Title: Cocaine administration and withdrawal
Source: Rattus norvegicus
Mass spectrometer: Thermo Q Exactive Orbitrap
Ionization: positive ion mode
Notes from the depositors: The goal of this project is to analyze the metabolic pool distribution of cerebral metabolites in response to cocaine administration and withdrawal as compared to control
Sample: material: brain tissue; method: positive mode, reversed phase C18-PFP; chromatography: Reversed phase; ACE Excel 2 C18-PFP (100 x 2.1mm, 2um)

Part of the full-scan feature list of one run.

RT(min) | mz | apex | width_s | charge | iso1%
5.46 | 639.4 | 5.0e4 | 4 | - | -
5.46 | 459.5 | 5.0e4 | 3 | 1 | 42
5.46 | 595.5 | 4.5e4 | 3 | - | -
5.46 | 586.3 | 4.2e4 | 4 | - | -
5.46 | 283.3 | 4.1e4 | 4 | - | -
5.46 | 366.3 | 3.9e4 | 4 | - | -
5.46 | 327.2 | 3.4e4 | 4 | - | -
5.46 | 410.4 | 3.3e4 | 2 | - | -
5.46 | 88.2 | 3.2e4 | 23 | - | -
5.46 | 552.5 | 3.2e4 | 5 | - | -
5.46 | 278.1 | 3.1e4 | 4 | - | -
5.46 | 860.3 | 3.0e4 | 5 | - | -
5.46 | 332.2 | 2.8e4 | 6 | - | -
5.46 | 513.6 | 2.7e4 | 6 | - | -
5.46 | 499.4 | 2.7e4 | 3 | - | -
5.46 | 326.3 | 2.6e4 | 2 | - | -
5.47 | 463.4 | 7.2e4 | 2 | - | -
5.47 | 419.4 | 7.0e4 | 2 | 1 | 39
5.47 | 458.3 | 6.8e4 | 3 | - | -
5.47 | 542.3 | 4.5e4 | 3 | - | -
5.47 | 500.4 | 5.4e4 | 3 | 1 | 40
5.47 | 377.4 | 3.8e4 | 5 | - | -
5.47 | 643.0 | 3.7e4 | 4 | - | -
5.47 | 465.3 | 2.8e4 | 8 | - | -
5.49 | 272.3 | 1.2e5 | 2 | - | -
5.49 | 280.3 | 1.0e5 | 3 | - | -
5.49 | 282.4 | 9.9e4 | 2 | - | -
5.49 | 607.4 | 9.5e4 | 2 | - | -
5.49 | 569.3 | 8.9e4 | 2 | 1 | 42
5.49 | 533.0 | 7.4e4 | 3 | - | -
5.49 | 469.5 | 7.3e4 | 3 | - | -
5.49 | 536.4 | 5.5e4 | 2 | - | -
5.49 | 621.2 | 4.9e4 | 2 | - | -
5.49 | 273.1 | 4.6e4 | 2 | - | -
5.49 | 517.2 | 4.5e4 | 2 | - | -
5.49 | 589.4 | 4.5e4 | 2 | - | -
5.49 | 511.5 | 4.3e4 | 2 | - | -
5.49 | 573.2 | 3.8e4 | 3 | 1 | 59
5.49 | 543.5 | 3.4e4 | 5 | - | -
5.49 | 578.4 | 3.4e4 | 4 | - | -
